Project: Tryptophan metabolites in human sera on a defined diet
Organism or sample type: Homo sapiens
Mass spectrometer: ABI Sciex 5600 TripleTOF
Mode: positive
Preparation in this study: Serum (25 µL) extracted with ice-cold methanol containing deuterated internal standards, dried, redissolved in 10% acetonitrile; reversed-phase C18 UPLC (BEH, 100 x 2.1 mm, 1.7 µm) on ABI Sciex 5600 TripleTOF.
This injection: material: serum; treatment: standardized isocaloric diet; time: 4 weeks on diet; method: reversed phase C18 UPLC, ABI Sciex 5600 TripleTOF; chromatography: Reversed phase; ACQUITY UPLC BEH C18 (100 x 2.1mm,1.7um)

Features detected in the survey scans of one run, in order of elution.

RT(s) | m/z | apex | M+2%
1145 | 399.816 | 3.0e2 | -
1145 | 193.179 | 3.0e2 | -
1145 | 208.192 | 2.7e2 | -
1145 | 372.792 | 2.7e2 | -
1145 | 191.163 | 2.7e2 | -
1145 | 431.434 | 2.6e2 | -
1145 | 445.378 | 2.6e2 | -
1145 | 405.422 | 2.2e2 | -
1145 | 198.206 | 2.0e2 | -
1145 | 442.356 | 2.0e2 | -
1145 | 317.263 | 1.8e2 | -
1145 | 255.224 | 1.8e2 | -
1145 | 363.346 | 1.7e2 | -
1145 | 391.804 | 1.7e2 | -
1145 | 451.359 | 1.6e2 | -
1145 | 175.166 | 1.6e2 | -
1145 | 215.148 | 1.4e2 | -
1145 | 358.176 | 1.4e2 | -
1145 | 163.165 | 1.2e2 | -
1145 | 299.178 | 1.2e2 | -
1145 | 355.263 | 1.2e2 | -
1145 | 371.784 | 1.2e2 | -
1145 | 312.186 | 1.0e2 | -
1145 | 243.238 | 1.0e2 | -
1145 | 401.350 | 9.6e1 | -
1145 | 97.109 | 7.9e1 | -
1145 | 429.387 | 7.3e1 | -
1145 | 181.178 | 6.9e1 | -
1148 | 424.334 | 2.9e2 | -
1148 | 341.230 | 2.5e2 | -
1148 | 445.423 | 2.1e2 | -
1148 | 443.388 | 1.8e2 | -
1148 | 378.290 | 1.5e2 | -
1148 | 368.228 | 1.2e2 | -
1148 | 311.181 | 1.1e2 | -
1148 | 369.233 | 9.1e1 | -
1150 | 371.404 | 5.4e2 | -
1152 | 61.011 | 2.5e2 | -
1152 | 372.297 | 1.4e2 | -
1152 | 268.134 | 1.1e2 | -
